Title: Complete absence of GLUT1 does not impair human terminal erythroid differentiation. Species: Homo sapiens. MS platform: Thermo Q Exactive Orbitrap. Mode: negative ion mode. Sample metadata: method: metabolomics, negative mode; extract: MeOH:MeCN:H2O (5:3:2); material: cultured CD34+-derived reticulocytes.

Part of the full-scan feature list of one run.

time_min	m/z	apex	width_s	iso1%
3.74	169.065	3.3e4	8	-
3.74	225.025	3.3e4	8	-
3.74	189.076	3.2e4	2	-
3.74	229.071	3.1e4	2	-
3.74	175.060	2.9e4	5	-
3.74	74.989	2.4e4	8	-
3.74	257.139	2.3e4	7	-
3.75	286.911	7.7e4	2	-
3.75	115.075	7.2e4	13	-
3.75	188.971	6.4e4	2	-
3.75	743.140	4.6e4	8	60
3.75	297.047	4.2e4	7	-
3.75	171.065	4.1e4	5	-
3.75	142.050	4.0e4	6	-
3.75	104.952	3.1e4	2	-
3.75	114.055	2.8e4	3	-
3.75	159.029	2.6e4	6	-
3.75	461.116	2.5e4	8	-
3.75	156.065	2.3e4	6	-
3.75	314.078	2.3e4	9	-
3.75	163.060	1.9e4	5	-
3.75	119.034	1.7e4	4	-
3.75	292.892	1.4e4	2	-
3.75	212.926	7.8e4	2	-
3.75	88.039	7.6e4	5	-
3.75	199.170	6.9e4	13	-
3.75	183.044	6.8e4	10	-
3.75	100.932	6.7e4	6	-
3.75	203.022	6.6e4	2	-
3.75	111.019	6.5e4	6	-
3.75	236.992	5.8e4	2	-
3.75	121.943	5.0e4	2	-
3.75	176.894	4.9e4	1	-
3.75	185.060	4.9e4	9	-
3.75	165.836	4.7e4	2	-
3.75	163.839	4.2e4	2	-
3.75	235.973	3.9e4	2	-
3.75	192.958	3.6e4	1	-
3.75	142.974	3.6e4	2	-
3.75	190.014	3.5e4	6	-
3.75	131.070	3.4e4	4	-
3.75	153.867	3.1e4	2	-
3.75	87.044	2.9e4	6	-
3.75	173.063	2.3e4	10	-
3.75	315.181	2.1e4	3	-
3.75	144.044	2.0e4	6	-
3.75	159.101	1.7e4	9	-
3.75	84.027	1.7e4	4	-
3.75	163.003	1.5e4	7	-
3.75	183.102	1.4e4	4	-
3.76	73.028	7.5e4	5	-
3.76	125.899	6.8e4	3	-
3.76	157.086	6.7e4	8	-
3.76	480.310	6.2e4	5	27
3.76	130.086	5.4e4	4	-
3.76	161.044	5.3e4	5	-
3.76	131.016	5.1e4	3	-
3.76	101.023	3.9e4	14	-
3.76	185.117	3.5e4	3	-
3.76	161.035	3.2e4	7	-
3.76	127.896	3.1e4	5	-
3.76	116.070	2.9e4	4	-
3.76	118.028	2.4e4	5	-
3.76	175.952	2.3e4	2	-
3.76	100.002	2.2e4	6	-
3.76	272.893	2.2e4	2	-
3.76	103.039	2.0e4	5	-
3.76	243.160	1.9e4	7	-
3.76	110.023	1.7e4	5	-
3.76	155.946	1.6e4	7	-
3.76	110.898	1.4e4	4	-
3.77	284.914	7.8e4	2	-
3.77	138.969	7.5e4	3	-
3.77	156.942	7.4e4	3	-
3.77	85.006	6.8e4	2	-
3.77	242.903	6.4e4	1	-
3.77	416.814	6.3e4	1	-
3.77	199.896	6.2e4	3	-
3.77	279.870	5.9e4	1	-
3.77	280.866	5.7e4	1	-
3.77	179.944	5.0e4	2	-
3.77	319.884	4.8e4	2	-
3.77	100.966	4.7e4	2	-
3.77	241.907	4.5e4	2	-
3.77	204.941	4.4e4	2	-
3.77	380.848	4.2e4	2	-
3.77	144.973	4.1e4	2	-
3.77	358.844	4.0e4	2	-
3.77	482.254	4.0e4	3	-
3.77	436.821	3.8e4	2	-
3.77	101.059	3.4e4	6	-
3.77	203.944	3.0e4	3	-
3.77	242.176	3.0e4	7	-
3.77	293.176	2.9e4	7	-
3.77	74.023	2.9e4	5	-
3.77	315.894	2.8e4	5	-
3.77	118.968	2.7e4	6	-
3.77	199.133	2.3e4	8	-
3.77	164.926	2.2e4	2	-
3.77	274.889	1.8e4	3	-
3.77	174.040	1.5e4	2	-
3.77	131.045	1.1e4	4	-
3.77	292.900	7.0e4	2	-
3.77	155.001	6.5e4	8	-
3.77	376.856	6.0e4	2	-
3.77	301.907	5.6e4	2	-
3.77	201.949	5.5e4	4	-
3.77	378.851	5.2e4	2	-
3.77	299.912	4.7e4	3	-
3.77	154.918	4.2e4	2	-
3.77	124.967	4.0e4	4	-
3.77	78.964	3.6e4	3	-
3.77	299.099	3.3e4	16	-
3.77	133.013	3.2e4	6	-
3.77	282.918	3.0e4	2	-
3.77	299.044	2.9e4	15	-
3.77	177.948	2.8e4	4	-
3.77	554.346	2.8e4	2	-
3.77	213.149	2.4e4	9	-
3.77	294.896	2.4e4	2	-
3.77	99.970	2.3e4	3	-
3.77	342.885	2.0e4	2	-
3.77	115.002	1.9e4	6	-
3.77	147.945	1.8e4	5	-
3.77	143.977	1.7e4	2	-
3.77	227.165	1.4e4	4	-
3.77	97.974	1.3e4	3	-
3.78	317.922	6.3e4	3	-
3.78	196.885	5.6e4	3	-
3.78	118.941	4.1e4	3	-
3.78	164.888	3.2e4	2	-
3.78	173.957	2.9e4	11	-
3.78	140.982	2.9e4	7	-
3.78	296.883	2.8e4	3	-
3.78	374.860	2.5e4	2	-
3.78	306.076	2.5e4	4	-
3.78	254.961	2.5e4	9	-
3.78	265.148	2.3e4	3	-
3.78	364.226	2.3e4	4	-
3.78	256.922	2.0e4	3	-
3.78	240.081	2.0e4	14	-
3.78	350.210	1.9e4	3	-
3.78	291.903	1.9e4	3	-
3.78	112.936	1.6e4	4	-
3.78	340.796	1.6e4	4	-
3.78	338.795	1.4e4	4	-
3.78	446.229	1.4e4	3	-
3.78	263.475	1.4e4	5	-
3.78	218.944	1.3e4	3	-
3.79	478.167	6.5e4	3	33
3.79	436.200	6.0e4	3	-
3.79	460.245	4.7e4	3	-
3.79	161.893	3.3e4	6	-
3.79	78.957	2.9e4	3	-
3.79	314.894	2.8e4	5	-
3.79	390.241	2.7e4	3	-
3.79	452.174	2.5e4	3	-
3.79	346.056	2.4e4	5	-
3.79	231.175	2.3e4	4	-
3.79	141.981	2.1e4	4	-
3.79	320.062	2.0e4	4	-
3.79	302.052	2.0e4	3	-
3.79	199.953	1.9e4	12	-
3.79	134.915	1.7e4	4	-
3.79	161.888	1.5e4	2	-
3.79	214.859	1.4e4	12	-
3.79	294.887	1.3e4	3	-
3.79	162.892	7.6e4	7	-
3.79	242.872	5.4e4	7	-
3.79	160.892	5.2e4	6	-
3.79	156.894	5.2e4	6	-
3.79	159.893	5.1e4	6	-
3.79	352.856	4.8e4	5	20
3.79	164.894	3.1e4	5	-
3.79	336.482	2.5e4	3	-
3.79	757.490	1.5e4	2	-
3.79	820.569	1.5e4	4	-
3.79	132.945	1.4e4	10	-
3.79	167.019	8.9e3	7	-
3.79	312.856	8.8e3	3	-
3.80	239.871	4.8e4	8	-
3.80	400.223	3.3e4	3	-
3.80	95.979	2.9e4	10	-
3.80	158.892	2.7e4	8	-
3.80	122.022	2.5e4	9	-
3.80	476.220	2.4e4	4	-
3.80	314.336	1.9e4	6	-
3.80	154.883	1.6e4	11	-
3.80	111.007	1.6e4	14	-
3.80	673.971	1.4e4	4	-
3.80	132.922	1.3e4	8	-
3.80	271.228	1.2e4	5	-
3.81	138.909	3.5e4	20	-
3.81	426.022	3.5e4	11	-
3.81	404.257	1.7e4	3	-
3.81	456.219	1.6e4	4	-
3.81	166.983	1.5e4	12	-
3.81	196.983	1.0e4	8	-
3.81	101.979	8.1e3	6	-
3.82	137.995	3.7e4	8	-
3.82	80.010	2.0e4	8	-
3.82	113.950	1.1e4	6	-
3.82	392.257	5.3e4	4	22
3.82	338.989	1.5e4	10	-
3.82	480.183	1.2e4	2	-
3.82	324.890	1.2e4	6	-
3.82	180.951	1.1e4	15	-
3.82	478.235	9.6e3	2	-
3.82	119.000	9.1e3	5	-
3.82	316.880	5.5e3	10	-
3.82	100.924	5.2e3	5	-
3.83	286.934	6.6e4	9	-
3.83	302.908	3.6e4	7	-
3.83	354.319	2.9e4	8	-
3.83	154.974	1.8e4	9	-
3.83	196.909	1.5e4	8	-
3.83	324.919	1.4e4	6	-
3.83	364.877	1.4e4	9	-
3.83	394.302	1.3e4	7	-
3.83	96.976	1.0e4	10	-
3.83	220.887	9.2e3	6	-
3.83	76.957	8.8e3	18	-
3.83	194.939	8.8e3	7	-
3.83	259.920	8.2e3	9	-
3.83	202.938	7.9e3	7	-
3.83	346.901	7.8e3	5	-
3.83	108.020	7.6e3	6	-
3.83	330.919	6.4e3	9	-
3.83	312.908	5.8e3	5	-
3.84	217.853	2.7e4	13	-
3.84	184.985	1.7e4	11	-
3.84	158.924	1.7e4	10	-
3.84	257.925	1.3e4	11	-
3.84	321.081	1.1e4	12	-
3.84	156.924	9.0e3	11	-
3.84	275.935	5.0e3	8	-
3.85	191.019	6.5e4	12	7
3.85	272.883	6.4e4	11	-
3.85	154.927	2.3e4	13	-
3.85	139.974	2.2e4	8	-
3.85	74.960	2.2e4	21	-
3.85	95.984	1.8e4	10	-
3.85	214.939	8.6e3	6	-
3.85	350.861	6.4e3	8	-
3.85	365.310	5.7e3	7	-
3.85	386.859	5.6e3	9	-
3.86	161.099	3.3e4	11	-
3.86	178.883	2.2e4	10	-
3.86	406.273	2.2e4	5	-
3.86	273.883	1.4e4	10	-
3.86	197.957	1.4e4	11	-
3.86	274.872	1.3e4	7	-
3.86	252.924	1.2e4	6	-
3.86	344.918	1.1e4	6	-
3.86	136.897	9.7e3	3	-
3.86	194.876	8.1e3	11	-
3.86	181.946	5.5e3	11	-
3.86	170.901	5.1e3	7	-
3.86	178.858	5.0e3	9	-
3.86	96.008	4.0e3	7	-
3.87	176.935	7.4e4	10	-
3.87	196.894	7.3e4	9	-
3.87	178.972	3.6e4	16	-
3.87	276.932	1.8e4	11	-
3.87	338.894	9.4e3	8	-
3.87	197.894	9.2e3	6	-
3.87	527.971	9.0e3	19	-
3.87	134.924	8.5e3	8	-
3.87	175.946	5.5e3	7	-
3.87	256.896	4.9e3	8	-
3.88	198.954	4.9e4	11	-
3.88	505.988	4.8e4	12	13
3.88	258.921	4.0e4	11	-
3.88	236.887	1.8e4	14	-
3.88	198.917	1.1e4	12	-
3.88	340.924	1.1e4	11	-
3.88	194.946	1.0e4	9	-
3.88	394.867	8.9e3	10	-
3.88	260.910	7.1e3	7	-
3.88	125.899	6.1e3	4	-
3.88	216.887	5.8e3	10	-
3.88	596.122	4.8e3	8	-
3.88	314.906	3.6e3	5	-
3.88	234.913	1.4e4	7	-
3.88	116.958	1.0e4	10	-
3.88	123.979	8.0e3	11	-
3.88	335.902	5.3e3	5	-
3.88	276.861	4.8e3	6	-
3.88	177.859	4.8e3	8	-
3.88	746.138	4.4e3	21	-
3.88	174.860	4.2e3	7	-
3.88	314.865	3.9e3	6	-
3.89	336.899	1.8e4	10	-
3.89	236.903	7.9e3	6	-
3.89	254.913	7.1e3	7	-
3.89	278.921	5.7e3	7	-
3.89	211.040	3.8e3	7	-
3.89	176.943	3.8e3	4	-
3.92	216.928	1.1e4	11	-
3.92	256.902	1.1e4	11	-
3.92	339.003	7.6e3	10	-
3.92	295.831	5.8e3	8	-
3.92	448.004	4.2e3	11	-
3.92	256.950	4.2e3	6	-
3.92	296.820	4.1e3	4	-
3.92	462.117	3.9e3	7	-
3.92	206.967	3.6e3	9	-
3.92	201.112	3.0e3	6	-
3.93	136.963	3.3e3	5	-
3.94	106.040	1.5e4	3	-
3.94	294.831	2.1e4	12	-
3.94	256.846	1.2e4	15	-
3.94	212.849	4.6e3	6	-
3.94	337.796	4.0e3	3	-
3.94	218.876	4.0e3	3	-
3.94	123.007	3.7e3	12	-
3.94	182.861	3.7e3	4	-
3.95	238.835	6.4e3	9	-
3.95	220.936	5.3e3	9	-
3.95	180.974	5.3e3	9	-
3.95	240.064	5.0e3	7	-
3.95	138.986	4.9e3	13	-
3.95	157.920	4.7e3	15	-
3.95	274.906	4.2e3	4	-
3.95	314.928	3.3e3	5	-
3.95	342.044	3.1e3	6	-
3.95	380.829	2.8e3	4	-
3.95	127.014	2.7e3	7	-
3.96	320.861	5.4e3	9	-
3.96	318.877	3.4e3	5	-
3.97	256.913	4.2e3	7	-
3.97	257.846	3.3e3	6	-
3.97	110.969	3.2e3	11	-
3.98	118.950	1.3e4	17	-
3.98	280.957	7.1e3	12	-
3.98	178.887	5.6e3	14	-
3.98	121.943	4.3e3	15	-
3.98	176.887	3.3e3	22	-
3.99	302.890	3.1e3	5	-
4.00	156.920	3.6e4	21	-
4.00	164.956	1.6e4	17	-
4.00	196.868	9.2e3	10	-
4.00	260.976	5.0e3	10	-
4.00	278.932	5.0e3	12	-
4.00	276.943	3.9e3	10	-
4.00	96.921	3.9e3	4	-
4.00	298.932	3.1e3	12	-
4.00	100.984	3.2e4	14	-
4.00	200.954	1.4e4	13	-
4.00	308.916	1.2e4	18	-
4.00	158.943	3.5e3	8	-
4.00	260.880	2.4e3	5	-
4.01	182.988	1.1e4	11	-
4.01	138.998	8.8e3	9	-
4.01	156.964	6.6e3	9	-
4.01	262.872	5.0e3	8	-
4.01	198.892	4.6e3	12	-
4.01	224.915	4.4e3	8	-
4.01	236.861	4.2e3	7	-
4.01	159.938	3.8e3	12	-
4.01	302.939	3.7e3	8	-
4.01	198.865	3.0e3	7	-
4.01	135.049	2.2e3	4	-
4.02	220.913	3.4e4	10	-
4.02	220.944	2.3e4	8	-
4.02	178.902	2.2e4	9	-
4.02	244.875	1.4e4	11	-
4.02	282.958	1.3e4	8	-
4.02	160.934	1.3e4	13	-
4.02	220.918	1.0e4	11	-
4.02	224.933	1.0e4	9	-
4.02	302.916	8.2e3	7	-
4.02	258.913	5.3e3	9	-
4.02	238.885	5.0e3	7	-
4.02	345.016	4.7e3	7	-
4.02	221.913	4.7e3	7	-
4.02	249.956	3.6e3	7	-
4.02	350.839	2.7e3	14	-
4.02	128.979	2.7e3	6	-
4.02	192.972	2.7e3	5	-
4.02	306.919	2.3e3	13	-
4.02	245.875	2.2e3	7	-
4.03	246.981	7.5e4	8	6
4.03	181.008	5.5e4	8	5
4.03	270.942	4.9e4	7	6
4.03	204.913	2.2e4	9	-
4.03	122.966	1.8e4	7	-
4.03	143.990	1.6e4	9	-
4.03	164.977	1.5e4	8	-
4.03	326.909	1.4e4	9	-
4.03	338.930	9.2e3	8	-
4.03	223.020	8.4e3	7	-
4.03	352.863	7.6e3	7	-
4.03	302.948	7.6e3	7	-
4.03	344.932	6.9e3	9	-
4.03	263.012	6.8e3	5	-
4.03	248.913	5.9e3	10	-
4.03	178.978	5.6e3	11	-
4.03	326.878	5.6e3	9	-
4.03	260.848	5.2e3	9	-
